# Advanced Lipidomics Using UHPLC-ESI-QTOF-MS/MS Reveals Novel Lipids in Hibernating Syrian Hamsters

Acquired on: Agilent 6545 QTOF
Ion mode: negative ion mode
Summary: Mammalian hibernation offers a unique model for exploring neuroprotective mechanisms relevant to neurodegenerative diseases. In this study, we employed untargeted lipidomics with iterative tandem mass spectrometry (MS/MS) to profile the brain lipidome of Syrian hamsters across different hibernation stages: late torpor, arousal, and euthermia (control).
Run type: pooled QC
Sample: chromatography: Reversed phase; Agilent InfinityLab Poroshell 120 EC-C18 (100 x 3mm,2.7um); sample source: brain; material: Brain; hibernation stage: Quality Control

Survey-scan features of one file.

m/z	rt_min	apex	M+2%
789.544	11.21	8.5e2	-
1498.164	11.22	5.8e3	41
924.693	11.22	2.7e3	24
648.286	11.22	2.3e3	-
876.559	11.22	2.1e3	86
1088.836	11.22	1.7e3	59
1042.638	11.22	1.4e3	-
1136.836	11.22	1.2e3	-
823.629	11.22	1.0e3	-
306.217	11.22	9.9e2	-
866.506	11.22	8.6e2	-
881.648	11.23	4.8e3	-
896.659	11.23	4.5e3	-
928.582	11.23	4.3e3	-
1054.555	11.23	2.6e3	21
1020.656	11.23	2.4e3	26
1074.820	11.23	2.3e3	-
566.283	11.23	2.1e3	-
1102.852	11.23	1.6e3	-
960.634	11.23	1.5e3	-
917.554	11.23	1.3e3	-
730.289	11.23	1.2e3	-
895.662	11.23	9.6e2	-
1080.900	11.23	8.0e2	-
928.671	11.23	7.8e2	-
908.637	11.23	7.8e2	-
972.552	11.24	5.8e3	20
842.632	11.24	5.1e3	21
811.525	11.24	2.3e3	-
1122.820	11.24	1.4e3	-
1108.805	11.24	1.2e3	-
880.591	11.24	1.2e3	-
826.469	11.24	7.5e2	-
1454.093	11.24	3.0e3	-
1522.164	11.24	2.0e3	-
784.502	11.24	1.9e3	-
708.307	11.25	1.1e3	-
906.534	11.25	9.2e2	-
961.638	11.25	8.5e2	-
872.504	11.25	8.5e2	-
